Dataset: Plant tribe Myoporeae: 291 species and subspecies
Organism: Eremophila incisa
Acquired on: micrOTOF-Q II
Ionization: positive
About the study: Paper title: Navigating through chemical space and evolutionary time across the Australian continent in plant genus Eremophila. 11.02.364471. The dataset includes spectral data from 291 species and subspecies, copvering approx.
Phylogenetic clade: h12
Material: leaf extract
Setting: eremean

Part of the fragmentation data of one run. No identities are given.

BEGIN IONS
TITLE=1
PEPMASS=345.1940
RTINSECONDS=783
93.0704 27
95.0851 17
107.0844 29
119.0884 34
131.0854 100
145.1022 48
157.0996 24
159.1178 21
173.1306 86
174.1355 27
183.1152 17
185.1255 17
187.1113 18
201.1272 22
219.1363 42
225.1281 18
239.1792 31
267.1723 41
END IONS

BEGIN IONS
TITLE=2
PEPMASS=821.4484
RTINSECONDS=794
113.0960 18
175.1477 17
201.1248 9
231.1355 6
235.1674 8
237.1516 13
297.1752 35
298.1777 12
309.1722 16
315.1918 32
316.1858 6
323.1904 6
333.2032 15
357.2060 19
375.2158 100
376.2195 19
393.2217 49
394.2355 10
END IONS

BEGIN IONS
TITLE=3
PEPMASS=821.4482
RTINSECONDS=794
113.0965 25
175.1507 8
201.1311 9
231.1372 8
269.1878 6
297.1739 56
298.1752 9
309.1689 29
315.1891 29
316.1999 6
323.1969 6
333.2074 23
357.2016 20
375.2164 100
376.2208 21
393.2264 48
394.2290 17
411.2560 6
END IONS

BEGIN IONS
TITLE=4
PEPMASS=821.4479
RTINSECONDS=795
113.0967 26
175.1459 10
201.1237 16
205.1628 9
237.1478 9
255.1636 8
297.1714 47
298.1808 11
309.1713 21
310.1791 8
315.1929 20
333.2081 23
357.2085 14
358.1977 7
375.2195 100
376.2192 28
393.2239 59
394.2364 15
END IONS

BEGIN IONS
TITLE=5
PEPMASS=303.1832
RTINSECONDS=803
81.0699 8
95.0849 11
105.0678 22
107.0882 8
117.0702 30
118.0708 6
119.0849 19
131.0852 80
132.0896 9
133.1001 11
145.1057 24
157.1051 6
163.0721 8
173.1308 100
174.1455 15
177.0917 7
199.1477 6
219.1396 31
END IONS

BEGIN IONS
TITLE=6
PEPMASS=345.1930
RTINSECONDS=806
93.0685 10
105.0677 10
107.0865 16
117.0711 39
119.0857 14
131.0856 68
132.0911 9
133.1003 14
145.1008 39
157.1019 10
173.1319 100
177.0901 9
187.1147 10
219.1389 19
239.1776 17
267.1743 27
295.1685 10
299.1963 10
END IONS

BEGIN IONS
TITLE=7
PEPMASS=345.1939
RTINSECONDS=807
93.0682 14
105.0692 14
107.0853 10
117.0696 30
119.0856 13
131.0846 55
145.1008 39
163.0732 8
173.1319 100
174.1362 13
177.0921 8
201.1233 10
219.1385 13
239.1759 13
249.1649 8
267.1720 25
285.1852 7
295.1680 8
END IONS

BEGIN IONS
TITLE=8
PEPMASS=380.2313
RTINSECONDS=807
117.0694 17
131.0865 34
145.1057 23
163.0761 17
173.1333 100
174.1378 27
177.0892 32
187.1057 12
191.1079 16
201.1250 12
219.1381 77
220.1402 16
239.1857 10
267.1716 29
295.1654 20
296.1833 9
299.2042 9
313.1858 10
END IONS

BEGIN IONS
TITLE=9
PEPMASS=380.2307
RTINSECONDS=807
107.0879 11
117.0700 19
131.0860 41
145.1003 21
163.0741 24
173.1314 100
174.1376 21
177.0942 23
191.1055 16
201.1284 11
219.1369 92
220.1427 13
239.1839 12
267.1765 25
285.1840 13
295.1636 26
299.2025 18
313.1819 13
END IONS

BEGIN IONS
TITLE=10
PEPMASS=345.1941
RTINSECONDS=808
93.0707 14
95.0874 10
105.0698 14
107.0854 17
117.0693 35
119.0857 15
131.0850 85
132.0918 9
135.0779 15
145.1001 49
149.0966 9
159.1190 10
173.1319 100
174.1372 14
201.1253 10
219.1468 11
267.1727 24
295.1669 10
END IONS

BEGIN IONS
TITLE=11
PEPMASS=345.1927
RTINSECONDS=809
93.0691 22
105.0709 23
107.0863 17
117.0697 41
119.0840 19
121.0981 25
131.0842 100
145.1000 43
149.0937 20
157.1030 13
159.1180 14
163.0721 14
173.1334 100
177.0916 12
219.1345 24
239.1810 13
267.1735 30
295.1723 12
END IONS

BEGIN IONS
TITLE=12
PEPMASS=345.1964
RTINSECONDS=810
93.0691 31
105.0693 22
107.0863 17
117.0704 33
119.0869 13
121.0653 27
121.1009 32
131.0851 100
145.1008 35
149.0955 32
157.0981 16
173.1336 66
174.1385 12
185.1369 12
219.1402 13
239.1821 20
267.1751 13
295.1679 11
END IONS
